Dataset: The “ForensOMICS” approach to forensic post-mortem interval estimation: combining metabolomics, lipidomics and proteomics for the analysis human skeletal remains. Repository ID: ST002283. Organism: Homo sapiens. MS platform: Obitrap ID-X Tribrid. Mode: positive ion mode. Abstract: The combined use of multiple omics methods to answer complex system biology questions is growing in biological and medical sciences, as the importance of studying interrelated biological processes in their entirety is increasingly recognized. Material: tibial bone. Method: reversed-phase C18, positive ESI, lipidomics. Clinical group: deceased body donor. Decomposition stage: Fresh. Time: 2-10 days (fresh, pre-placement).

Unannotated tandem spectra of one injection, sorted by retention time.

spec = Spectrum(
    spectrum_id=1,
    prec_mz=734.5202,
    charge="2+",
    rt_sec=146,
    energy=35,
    mz_values=np.array([126.0232, 133.0857, 134.0888, 137.5952, 166.1637, 173.4537, 173.4628, 177.1118, 184.0729, 184.2943, 196.0186, 196.4469, 198.4458, 221.1382, 238.2045, 313.3105, 358.7779, 367.3611, 371.2272, 1097.7936, 1249.2478]),
    intensity_values=np.array([7, 95, 13, 7, 8, 28, 100, 45, 11, 8, 9, 8, 9, 31, 9, 10, 9, 9, 14, 11, 10])
)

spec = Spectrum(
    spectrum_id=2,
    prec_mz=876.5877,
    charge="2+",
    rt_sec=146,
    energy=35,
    mz_values=np.array([173.4589, 184.0731, 227.2004, 228.2036, 876.5770, 1508.9458]),
    intensity_values=np.array([13, 4, 100, 5, 3, 4])
)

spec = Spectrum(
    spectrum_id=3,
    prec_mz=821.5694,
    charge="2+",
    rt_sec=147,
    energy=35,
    mz_values=np.array([147.3398, 147.3498, 147.3598, 147.3693, 147.3794, 157.1769, 173.4545, 173.4640, 177.1115, 184.0733, 225.7918, 263.4747, 362.5515, 392.8649, 419.5822, 452.5030, 739.8841, 805.6875, 823.1971, 1077.9803, 1152.2675, 1560.1372]),
    intensity_values=np.array([25, 39, 78, 33, 22, 19, 57, 100, 33, 29, 20, 20, 21, 24, 25, 23, 27, 26, 27, 21, 26, 27])
)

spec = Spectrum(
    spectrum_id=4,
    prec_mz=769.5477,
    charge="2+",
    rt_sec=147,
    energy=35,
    mz_values=np.array([133.0857, 147.3466, 147.3572, 147.3666, 173.4595, 177.1120, 221.1381, 309.1897, 341.3423, 353.2191, 385.3674, 397.2446, 639.3454, 761.0329, 761.5357, 769.5408, 1004.6204, 1136.6881, 1212.8750, 1213.8754, 1257.9066, 1354.2590]),
    intensity_values=np.array([100, 7, 15, 7, 36, 45, 23, 7, 11, 9, 8, 9, 6, 8, 8, 13, 9, 8, 9, 9, 8, 7])
)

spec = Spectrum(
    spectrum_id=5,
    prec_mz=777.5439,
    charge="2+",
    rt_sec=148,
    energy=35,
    mz_values=np.array([133.0856, 147.3579, 173.4611, 177.1119, 199.1248, 221.1382, 229.6519, 265.1640, 309.1891, 313.3102, 353.2176, 357.3365, 485.2912, 769.0276, 769.5312, 777.5543, 1004.6249, 1141.8228, 1185.8452, 1272.8875, 1316.9152, 1317.9165]),
    intensity_values=np.array([100, 15, 35, 50, 23, 34, 12, 11, 10, 21, 16, 14, 7, 9, 15, 23, 12, 9, 12, 9, 9, 8])
)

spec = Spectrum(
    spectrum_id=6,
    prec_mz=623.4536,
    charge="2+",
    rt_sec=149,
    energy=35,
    mz_values=np.array([117.0908, 133.0856, 147.3340, 147.3529, 147.3638, 147.3733, 173.4556, 173.4647, 177.1119, 184.0732, 199.1252, 221.1381, 313.3109, 337.1535, 397.2426, 542.3686, 568.1916, 614.9398, 740.4603, 748.4449, 784.4934, 916.5719]),
    intensity_values=np.array([8, 100, 8, 20, 14, 10, 26, 18, 37, 9, 24, 25, 11, 7, 8, 8, 7, 11, 11, 8, 9, 8])
)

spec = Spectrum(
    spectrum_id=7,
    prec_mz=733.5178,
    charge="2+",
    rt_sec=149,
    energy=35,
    mz_values=np.array([131.0702, 133.0857, 173.4565, 173.4657, 177.1120, 184.0733, 199.1251, 221.1383, 251.6649, 265.1642, 309.1906, 313.3100, 353.2173, 357.3378, 725.5061, 916.5662, 960.5919, 1141.8226, 1184.8436, 1185.8373, 1229.8834, 1273.8984]),
    intensity_values=np.array([12, 100, 43, 15, 54, 9, 13, 32, 8, 11, 8, 16, 9, 9, 10, 11, 8, 9, 9, 9, 8, 11])
)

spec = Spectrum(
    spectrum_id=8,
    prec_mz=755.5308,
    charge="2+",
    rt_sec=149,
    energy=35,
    mz_values=np.array([131.0702, 133.0857, 134.0889, 147.3533, 147.3639, 147.3835, 173.4594, 177.1119, 221.1379, 221.6400, 265.1646, 283.1744, 313.3099, 353.2177, 357.3373, 387.7453, 747.5204, 1048.6470, 1093.6749, 1137.6956, 1229.8599, 1382.4611]),
    intensity_values=np.array([7, 100, 13, 16, 15, 8, 39, 43, 18, 8, 11, 8, 14, 9, 13, 7, 8, 7, 8, 7, 13, 7])
)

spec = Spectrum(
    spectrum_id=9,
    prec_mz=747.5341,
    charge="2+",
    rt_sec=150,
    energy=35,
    mz_values=np.array([133.0856, 134.0891, 173.4548, 173.4646, 175.0965, 177.1119, 221.1382, 243.1514, 265.1641, 309.1902, 341.3414, 353.2163, 385.3686, 730.5391, 731.5038, 739.0176, 739.5255, 747.5439, 872.5388, 1136.6990, 1168.8448, 1301.9207]),
    intensity_values=np.array([100, 10, 23, 24, 8, 56, 28, 7, 8, 9, 12, 9, 9, 9, 15, 10, 8, 28, 7, 9, 7, 8])
)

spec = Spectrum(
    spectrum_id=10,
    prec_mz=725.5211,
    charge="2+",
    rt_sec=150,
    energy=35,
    mz_values=np.array([131.0701, 133.0857, 147.3429, 147.3526, 147.3630, 147.3733, 173.4605, 177.1119, 221.1382, 265.1646, 341.3416, 385.3686, 717.0072, 717.5079, 725.5210, 960.5909, 1081.8083, 1125.8293, 1168.8561, 1212.8771, 1257.9049, 1405.9860]),
    intensity_values=np.array([8, 100, 11, 16, 15, 9, 43, 62, 25, 11, 14, 11, 9, 10, 18, 9, 8, 9, 8, 10, 9, 8])
)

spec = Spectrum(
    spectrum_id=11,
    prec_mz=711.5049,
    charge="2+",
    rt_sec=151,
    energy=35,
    mz_values=np.array([133.0857, 134.0891, 173.4624, 177.1120, 199.1251, 221.1383, 265.1644, 269.2836, 309.1910, 313.3101, 341.7771, 357.3369, 703.4924, 711.5054, 916.5652, 1004.6179, 1048.6415, 1096.7902, 1097.7930, 1140.8120, 1184.8473, 1229.8721]),
    intensity_values=np.array([100, 9, 39, 51, 17, 22, 8, 7, 6, 13, 8, 7, 10, 11, 6, 9, 6, 8, 9, 7, 7, 8])
)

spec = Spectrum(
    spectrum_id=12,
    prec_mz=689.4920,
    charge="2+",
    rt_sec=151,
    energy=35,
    mz_values=np.array([131.0701, 133.0857, 134.0891, 173.4588, 175.0970, 177.1120, 184.0733, 199.1249, 221.1385, 229.6515, 265.1643, 309.1915, 313.3097, 353.2166, 357.3364, 397.2441, 680.9772, 689.4967, 828.5097, 960.5916, 964.7078, 1097.7853]),
    intensity_values=np.array([10, 100, 9, 53, 6, 50, 6, 11, 19, 7, 8, 7, 14, 7, 9, 7, 8, 80, 5, 6, 7, 5])
)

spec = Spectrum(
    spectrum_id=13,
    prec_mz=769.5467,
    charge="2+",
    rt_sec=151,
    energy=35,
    mz_values=np.array([131.0703, 133.0857, 155.0989, 173.4561, 173.4656, 177.1121, 199.1249, 221.1381, 283.1746, 309.1907, 341.3418, 385.3678, 386.3718, 769.5464, 828.5143, 960.5961, 1124.8240, 1213.8691, 1257.9093, 1285.0398, 1301.9283, 1345.9567]),
    intensity_values=np.array([7, 100, 11, 39, 17, 50, 10, 29, 10, 7, 21, 13, 9, 18, 7, 8, 7, 10, 8, 7, 8, 9])
)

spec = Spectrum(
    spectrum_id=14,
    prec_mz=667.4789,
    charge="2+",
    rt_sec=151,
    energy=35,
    mz_values=np.array([133.0857, 173.4539, 173.4635, 177.1120, 199.1252, 221.1382, 283.1751, 309.1903, 313.3101, 353.2171, 357.3372, 659.4684, 667.4774, 828.5146, 872.5388, 916.5654, 917.5715, 964.7158, 1009.7416, 1096.7926, 1097.7910, 1141.8182]),
    intensity_values=np.array([100, 12, 28, 50, 18, 36, 8, 11, 17, 11, 12, 8, 11, 7, 8, 8, 9, 7, 8, 9, 9, 7])
)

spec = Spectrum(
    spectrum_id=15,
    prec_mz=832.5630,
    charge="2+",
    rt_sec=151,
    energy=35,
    mz_values=np.array([173.4599, 184.0731, 227.2005, 228.2039, 1421.8978]),
    intensity_values=np.array([5, 6, 100, 15, 4])
)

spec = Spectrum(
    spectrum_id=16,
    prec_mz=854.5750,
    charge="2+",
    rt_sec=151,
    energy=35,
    mz_values=np.array([173.4543, 173.4639, 227.2004, 228.2037, 1464.9276]),
    intensity_values=np.array([4, 8, 100, 14, 3])
)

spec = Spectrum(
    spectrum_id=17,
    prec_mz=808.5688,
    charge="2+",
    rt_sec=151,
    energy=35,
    mz_values=np.array([173.4616, 184.0732, 185.0766, 227.2005, 228.2037, 419.2282, 810.5753, 1376.8737]),
    intensity_values=np.array([25, 14, 4, 100, 4, 3, 10, 7])
)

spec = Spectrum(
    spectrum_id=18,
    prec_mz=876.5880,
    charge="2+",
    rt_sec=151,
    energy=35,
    mz_values=np.array([147.3474, 147.3570, 173.4565, 173.4658, 177.1120, 184.0735, 227.2004, 265.1640, 859.6366, 1084.5265, 1508.9288]),
    intensity_values=np.array([4, 8, 13, 4, 6, 6, 100, 3, 8, 3, 5])
)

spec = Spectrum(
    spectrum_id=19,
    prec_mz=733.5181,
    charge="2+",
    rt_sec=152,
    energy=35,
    mz_values=np.array([131.0699, 133.0857, 134.0891, 161.1171, 173.4614, 175.0966, 177.1119, 178.1151, 184.0730, 199.1251, 221.1383, 309.1906, 313.3101, 314.3144, 353.2181, 357.3382, 397.2428, 725.5068, 726.0090, 1097.7921, 1141.8328, 1185.8409]),
    intensity_values=np.array([11, 100, 18, 9, 90, 11, 54, 16, 16, 11, 24, 10, 21, 9, 11, 13, 10, 13, 14, 8, 9, 10])
)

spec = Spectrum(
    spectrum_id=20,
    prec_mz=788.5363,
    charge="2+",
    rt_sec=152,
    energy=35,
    mz_values=np.array([133.0857, 173.4593, 227.2005, 228.2039, 771.5830, 1332.8464, 1333.8488]),
    intensity_values=np.array([7, 3, 100, 14, 4, 4, 4])
)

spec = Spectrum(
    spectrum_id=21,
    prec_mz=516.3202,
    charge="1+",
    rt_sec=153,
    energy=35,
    mz_values=np.array([82.0897, 103.0754, 258.2789, 259.2824, 265.2356, 298.9963, 481.3542, 516.3205]),
    intensity_values=np.array([12, 12, 77, 51, 12, 12, 19, 100])
)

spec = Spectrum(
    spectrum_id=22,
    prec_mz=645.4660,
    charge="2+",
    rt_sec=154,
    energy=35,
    mz_values=np.array([117.0908, 131.0699, 133.0856, 134.0891, 147.3484, 147.3589, 155.0992, 173.4596, 177.1119, 178.1150, 221.1382, 221.6401, 243.1512, 283.1758, 313.3099, 353.2176, 357.3369, 637.4510, 785.4922, 921.6880, 1009.7423, 1097.7921]),
    intensity_values=np.array([12, 8, 100, 10, 7, 11, 8, 28, 40, 8, 21, 6, 6, 8, 10, 7, 10, 8, 6, 7, 7, 9])
)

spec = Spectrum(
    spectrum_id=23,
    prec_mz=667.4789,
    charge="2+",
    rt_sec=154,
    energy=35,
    mz_values=np.array([133.0856, 173.4560, 173.4655, 177.1118, 199.1251, 221.1382, 243.1514, 265.1641, 309.1900, 313.3097, 357.3362, 397.2433, 658.9654, 659.4664, 667.4785, 784.4883, 828.5230, 872.5414, 1052.7585, 1053.7650, 1097.7980, 1140.8173]),
    intensity_values=np.array([100, 34, 16, 55, 21, 32, 12, 10, 13, 20, 23, 10, 10, 10, 11, 9, 9, 11, 13, 10, 9, 9])
)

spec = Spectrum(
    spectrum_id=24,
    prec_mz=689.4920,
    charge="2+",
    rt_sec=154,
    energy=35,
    mz_values=np.array([124.9086, 125.7704, 133.0857, 133.5497, 157.1796, 170.0595, 173.4549, 173.4648, 177.1116, 182.5529, 197.0770, 221.1380, 256.3003, 312.4807, 313.3096, 346.7944, 532.4945, 872.6655, 920.2769, 960.1198, 961.0811, 1088.6029]),
    intensity_values=np.array([8, 7, 100, 10, 10, 10, 66, 68, 41, 9, 10, 22, 14, 11, 11, 12, 13, 12, 14, 13, 12, 13])
)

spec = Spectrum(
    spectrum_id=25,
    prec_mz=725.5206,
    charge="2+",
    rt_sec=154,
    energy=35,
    mz_values=np.array([131.0700, 133.0856, 173.4605, 175.0962, 177.1120, 178.1157, 199.1249, 221.1381, 265.1642, 309.1908, 341.3418, 353.2172, 385.3696, 717.0064, 717.5076, 725.5151, 811.4859, 1004.6166, 1037.7682, 1168.8444, 1257.8993, 1301.9338]),
    intensity_values=np.array([6, 100, 54, 9, 49, 6, 13, 28, 6, 8, 14, 7, 6, 11, 10, 13, 7, 6, 9, 8, 6, 8])
)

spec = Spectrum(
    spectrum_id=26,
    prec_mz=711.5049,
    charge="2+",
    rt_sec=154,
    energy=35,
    mz_values=np.array([133.0857, 147.3523, 147.3621, 147.3717, 173.4563, 173.4657, 177.1119, 199.1247, 221.1383, 222.7326, 313.3091, 357.3372, 390.3896, 430.1583, 442.7077, 568.3870, 624.9225, 703.4922, 711.5043, 880.3782, 1097.7875, 1398.7506]),
    intensity_values=np.array([100, 12, 20, 9, 35, 15, 43, 9, 20, 7, 14, 8, 8, 7, 8, 7, 7, 11, 15, 9, 9, 9])
)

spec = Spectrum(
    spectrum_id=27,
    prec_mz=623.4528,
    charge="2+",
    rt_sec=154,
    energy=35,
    mz_values=np.array([117.0907, 133.0856, 134.0890, 173.4567, 173.4659, 177.1119, 199.1249, 221.1381, 243.1523, 283.1746, 309.1903, 313.3096, 357.3362, 614.9407, 615.4402, 723.4349, 740.4650, 767.4614, 784.4886, 964.7176, 1008.7371, 1052.7721]),
    intensity_values=np.array([15, 100, 7, 30, 10, 50, 18, 25, 7, 8, 8, 14, 10, 12, 15, 7, 9, 9, 7, 7, 14, 7])
)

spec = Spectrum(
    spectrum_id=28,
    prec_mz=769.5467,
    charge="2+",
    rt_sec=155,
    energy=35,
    mz_values=np.array([131.0700, 133.0857, 173.4553, 173.4648, 177.1120, 199.1250, 221.1382, 243.1517, 309.1906, 341.3415, 342.3448, 353.2170, 385.3680, 635.3900, 769.5427, 784.4824, 960.5955, 1049.6545, 1212.8702, 1213.8907, 1256.9005, 1300.9216]),
    intensity_values=np.array([9, 100, 18, 20, 47, 13, 33, 6, 12, 19, 8, 9, 12, 6, 17, 6, 7, 7, 10, 7, 9, 7])
)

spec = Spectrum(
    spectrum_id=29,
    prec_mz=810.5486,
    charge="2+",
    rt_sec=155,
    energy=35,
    mz_values=np.array([173.4617, 184.0732, 227.2006, 228.2036]),
    intensity_values=np.array([19, 5, 100, 4])
)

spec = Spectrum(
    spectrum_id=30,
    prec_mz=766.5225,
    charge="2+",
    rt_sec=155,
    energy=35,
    mz_values=np.array([133.0858, 173.4624, 227.2005, 228.2040, 1288.8221]),
    intensity_values=np.array([5, 12, 100, 5, 8])
)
